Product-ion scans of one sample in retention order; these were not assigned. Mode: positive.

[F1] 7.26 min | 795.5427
795.3823:7 795.5434:999

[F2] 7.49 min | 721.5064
325.1984:13 719.4309:13 719.4989:13 721.5059:999

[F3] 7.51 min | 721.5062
184.0752:10 719.4294:9 719.4812:9 721.5070:999

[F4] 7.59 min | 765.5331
763.5311:11 765.5331:999

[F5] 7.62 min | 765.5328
763.5102:15 765.5325:999

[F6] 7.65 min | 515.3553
443.3351:32 477.3359:148 478.3414:37 512.3513:27 513.3654:53 515.3581:999

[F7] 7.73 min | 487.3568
209.0833:82 423.3297:70 424.3360:54 469.3311:343 470.3350:99 485.3526:60 487.3584:999

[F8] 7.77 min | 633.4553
184.0742:87 549.3078:19 631.4204:303 633.4543:999

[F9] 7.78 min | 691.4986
184.0744:73 631.4283:29 689.4764:53 691.4965:999

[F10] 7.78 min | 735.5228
184.0741:34 615.4324:36 733.4846:52 735.5215:999

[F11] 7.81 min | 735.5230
616.4235:23 732.4868:55 733.4271:23 733.5293:33 735.5204:999

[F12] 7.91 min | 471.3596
204.9401:25 383.3329:114 384.3377:19 425.3451:79 453.3394:210 454.3416:88 469.3593:21 471.3656:999

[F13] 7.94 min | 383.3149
111.0407:47 129.0466:61 363.3217:48 381.3341:177 383.3129:999

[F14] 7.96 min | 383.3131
111.0376:120 112.0378:56 127.0345:70 145.0444:54 363.3148:151 381.3311:289 383.3169:999

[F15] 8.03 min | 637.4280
519.2612:74 594.4026:63 634.4522:55 637.4302:999

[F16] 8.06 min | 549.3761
171.0641:28 547.3618:42 549.3751:999

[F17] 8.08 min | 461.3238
109.1050:63 422.3540:111 458.3613:110 459.3627:52 461.3231:999

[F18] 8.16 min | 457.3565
107.0874:54 111.1201:51 457.3500:999

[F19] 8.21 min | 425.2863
425.2874:999 425.3650:25 425.4166:25

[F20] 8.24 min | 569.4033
132.9893:49 567.3678:58 569.4032:999

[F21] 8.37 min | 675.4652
80.9503:46 337.1112:59 672.4521:77 673.4078:49 673.4813:59 675.4671:999

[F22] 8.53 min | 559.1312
358.0664:37 559.1324:999

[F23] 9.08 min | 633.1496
223.0664:25 224.0644:20 225.0674:12 269.0002:12 281.0528:9 283.0490:8 287.0091:11 301.0563:16 355.0711:12 356.0697:19 357.0698:61 358.0696:15 630.4931:9 633.1495:999

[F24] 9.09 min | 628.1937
207.0346:141 223.0644:515 224.0659:110 267.0015:212 281.0527:368 282.0514:141 285.0103:346 299.0613:270 341.0179:138 355.0714:999 356.0681:320 357.0689:160 359.0294:141 371.1016:255

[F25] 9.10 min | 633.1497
223.0650:22 355.0801:21 357.0687:67 633.1482:999

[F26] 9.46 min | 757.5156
284.8151:117 757.5168:999

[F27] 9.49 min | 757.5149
284.8142:95 757.5172:999

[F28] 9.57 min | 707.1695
207.0322:10 268.9949:12 281.0504:13 282.0571:11 341.0207:16 355.0712:14 356.0707:26 357.0659:34 358.0724:15 371.1056:8 372.1075:9 373.0945:15 431.0963:14 707.1666:999

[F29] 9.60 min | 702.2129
223.0647:522 267.0020:267 281.0531:301 282.0528:233 285.0120:204 297.0824:149 299.0623:190 341.0183:248 355.0721:999 356.0749:309 357.0666:260 371.1018:255 429.0873:260 430.0945:189

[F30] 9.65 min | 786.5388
284.8125:115 786.5355:999

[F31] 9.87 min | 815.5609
814.5557:83 815.0491:84 815.5579:999 815.6399:33 816.0609:940

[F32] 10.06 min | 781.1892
223.0644:47 281.0513:36 282.0475:28 299.0674:23 301.0650:20 341.0187:19 343.0164:24 355.0713:56 356.0728:84 357.0706:83 372.1031:28 373.0986:31 431.0894:32 781.1860:999

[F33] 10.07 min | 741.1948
147.0666:428 149.0451:369 221.0852:374 225.0441:222 239.0959:271 281.0522:999 282.0526:323 299.0625:676 300.0629:191 341.0187:495 342.0194:190 355.0705:287 359.0270:279 415.0369:304

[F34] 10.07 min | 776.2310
149.0466:147 223.0643:457 266.9989:143 281.0521:433 285.0096:137 299.0602:300 341.0199:325 355.0727:999 356.0706:339 357.0699:169 359.0296:252 371.1017:353 429.0883:241 430.0947:119

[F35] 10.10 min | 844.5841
157.1015:27 190.9046:27 841.5784:160 841.9091:350 842.2480:244 842.5820:96 842.9193:111 844.5809:999

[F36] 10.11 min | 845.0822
841.5853:215 841.9144:274 842.2528:268 842.5813:173 842.9166:61 843.2624:33 843.5770:75 845.0799:999

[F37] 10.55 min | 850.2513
223.0643:240 267.0000:142 281.0516:276 285.0123:113 299.0625:198 341.0203:254 355.0719:999 356.0725:409 357.0670:229 359.0297:209 371.1013:389 372.1032:108 429.0911:239 445.1223:137

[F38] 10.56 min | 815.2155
147.0674:154 149.0470:147 221.0848:318 239.0965:172 267.0002:187 281.0508:482 285.0111:238 299.0631:315 341.0168:205 355.0710:999 356.0703:404 357.0679:178 359.0281:173 415.0345:155

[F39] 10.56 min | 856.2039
223.0652:135 225.0633:131 281.0527:147 299.0661:101 343.0144:114 355.0695:406 356.0741:401 357.0683:416 358.0700:169 360.0334:109 372.1030:174 374.1004:111 431.0879:216 856.2042:999

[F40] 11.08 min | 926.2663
223.0656:190 266.9984:110 281.0535:203 299.0620:150 341.0193:158 355.0704:999 356.0723:230 357.0684:179 359.0298:195 371.1017:354 372.1016:170 429.0889:256 430.0898:115 445.1200:114

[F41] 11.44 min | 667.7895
497.2741:24 667.7885:999

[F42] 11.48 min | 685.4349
685.2886:5 685.4354:999

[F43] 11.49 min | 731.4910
69.0466:46 80.9481:45 495.2708:28 551.3304:70 663.4530:39 685.4259:37 686.4324:129 687.4439:999 688.4456:183 689.4530:29

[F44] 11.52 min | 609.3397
80.9477:38 607.3260:214 609.3401:999

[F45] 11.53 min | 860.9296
196.8689:108 857.6572:74 860.9243:999

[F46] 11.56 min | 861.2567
216.9277:80 859.1788:64 861.2605:999

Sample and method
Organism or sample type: Homo sapiens
Mass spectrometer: maXis
Study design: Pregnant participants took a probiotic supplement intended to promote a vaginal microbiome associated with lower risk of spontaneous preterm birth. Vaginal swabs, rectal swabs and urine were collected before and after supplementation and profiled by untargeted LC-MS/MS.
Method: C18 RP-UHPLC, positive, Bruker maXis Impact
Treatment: before probiotic supplement
Clinical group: pregnant
Material: vaginal swab
Dataset: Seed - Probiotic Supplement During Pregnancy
